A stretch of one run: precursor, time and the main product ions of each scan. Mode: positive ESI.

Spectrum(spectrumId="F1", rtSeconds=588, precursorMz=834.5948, mz=np.array([492.4764, 184.0732, 264.2672, 493.4804, 236.2368, 816.5778, 474.4652, 817.5869, 265.2693, 832.5798, 462.4638, 185.0776, 494.4863, 361.2710, 237.2404, 254.2471, 652.5983, 830.6732]), relInt=np.array([999, 939, 477, 392, 386, 263, 194, 136, 103, 94, 83, 76, 70, 63, 62, 50, 48, 46]))

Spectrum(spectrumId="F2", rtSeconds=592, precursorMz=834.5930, mz=np.array([184.0728, 492.4752, 264.2674, 236.2345, 185.0754, 832.5810, 493.4789, 776.5867, 474.4655, 361.2755, 475.4698, 774.5855, 387.2866, 282.2780]), relInt=np.array([999, 300, 166, 148, 136, 97, 80, 73, 66, 54, 37, 37, 34, 32]))

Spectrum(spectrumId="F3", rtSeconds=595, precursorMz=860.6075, mz=np.array([184.0733, 518.4912, 262.2518, 185.0758, 858.6055, 519.4938, 842.5947, 856.7090, 520.5118, 860.5985, 186.0768, 280.2604, 500.4797]), relInt=np.array([999, 236, 169, 117, 101, 69, 59, 50, 37, 34, 33, 32, 32]))

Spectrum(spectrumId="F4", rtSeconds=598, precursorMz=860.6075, mz=np.array([184.0730, 518.4902, 262.2496, 519.4999, 500.4814, 858.6089, 185.0796, 842.5914, 520.5016, 856.7106, 280.2660, 263.2552, 502.4847, 858.7227, 488.4802, 186.0771, 264.2658, 857.7091]), relInt=np.array([999, 419, 341, 164, 118, 105, 103, 72, 67, 56, 55, 53, 45, 42, 40, 36, 34, 32]))

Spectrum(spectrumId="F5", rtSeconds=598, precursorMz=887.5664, mz=np.array([184.0732, 627.5354, 283.0136, 884.5916, 628.5372, 341.3106, 185.0777, 885.6647, 885.6039, 395.3174, 147.1168, 99.0794, 884.7419, 885.5585, 341.2690, 884.5245, 262.1152, 883.9684]), relInt=np.array([999, 382, 253, 225, 179, 137, 118, 105, 95, 85, 83, 80, 78, 77, 75, 75, 74, 74]))

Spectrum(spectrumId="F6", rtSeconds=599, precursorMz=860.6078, mz=np.array([184.0724, 518.4889, 262.2525, 519.4940, 520.4985, 500.4826, 858.5949, 263.2545, 185.0776, 842.5921, 856.7344, 857.7150]), relInt=np.array([999, 204, 140, 77, 69, 66, 61, 61, 57, 42, 31, 30]))

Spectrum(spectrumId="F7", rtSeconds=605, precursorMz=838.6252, mz=np.array([184.0726, 836.6231, 146.9811, 653.5419, 185.0758, 836.6691, 776.5854, 777.5355, 835.6574, 778.6066, 654.5354, 778.5446, 651.5800, 777.6085, 655.5443, 652.6000, 207.9938, 651.5222]), relInt=np.array([999, 120, 107, 103, 90, 77, 74, 62, 57, 48, 47, 44, 43, 41, 39, 38, 38, 36]))

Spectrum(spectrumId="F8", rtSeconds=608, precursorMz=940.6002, mz=np.array([940.5970, 184.0709, 937.5782, 938.5911, 529.3055, 751.4178, 528.3016, 725.5796, 807.4681, 621.2944, 417.1749, 332.1811, 527.2892, 768.6174, 379.1472, 471.2371, 751.4603, 743.5726]), relInt=np.array([999, 62, 59, 54, 48, 43, 41, 35, 35, 33, 33, 33, 33, 33, 32, 32, 30, 30]))

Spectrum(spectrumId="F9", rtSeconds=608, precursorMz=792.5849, mz=np.array([184.0730, 735.5276, 605.5490, 606.5540, 146.9814, 185.0768, 736.5333, 792.5861, 788.6137]), relInt=np.array([999, 139, 122, 66, 62, 47, 43, 38, 33]))

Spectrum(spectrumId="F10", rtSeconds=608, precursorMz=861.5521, mz=np.array([184.0739, 415.1747, 471.2333, 185.0759, 527.2997, 520.5099, 502.4994, 529.3159, 472.2408, 262.2510, 620.2898, 518.4962, 416.1682, 563.2435, 264.2737, 736.5316, 564.2294, 388.2968]), relInt=np.array([999, 363, 292, 247, 230, 192, 106, 105, 84, 80, 80, 77, 74, 71, 70, 69, 68, 64]))

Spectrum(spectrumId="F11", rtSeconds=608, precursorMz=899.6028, mz=np.array([184.0735, 899.6041, 839.5967, 841.6121, 842.6234, 185.0818, 220.1732, 897.6473, 726.5750, 833.5817, 896.6609, 837.5886, 564.2682, 758.3453, 407.3613, 549.2822, 725.5714]), relInt=np.array([999, 226, 75, 60, 50, 49, 44, 44, 39, 35, 35, 34, 32, 32, 31, 30, 30]))

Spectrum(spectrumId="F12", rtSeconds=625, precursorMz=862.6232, mz=np.array([184.0724, 264.2696, 185.0732, 520.4999, 207.9987, 603.5253, 718.6218, 860.6108, 169.8182, 860.7087, 389.3038, 259.1167, 531.2928, 700.6118, 124.0463, 760.5760, 788.6055, 279.1877]), relInt=np.array([999, 231, 209, 191, 111, 86, 85, 83, 72, 70, 66, 65, 63, 63, 60, 60, 59, 56]))

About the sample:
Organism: Homo sapiens
MS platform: maXis
Preparation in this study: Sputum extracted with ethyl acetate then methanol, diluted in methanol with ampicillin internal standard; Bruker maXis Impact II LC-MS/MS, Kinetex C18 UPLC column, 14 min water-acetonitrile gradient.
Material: sputum
Extract: ethyl acetate and methanol
Method: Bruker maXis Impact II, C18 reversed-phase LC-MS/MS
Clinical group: cystic fibrosis
Data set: Longitudinal CF Sputum Samples
Accession: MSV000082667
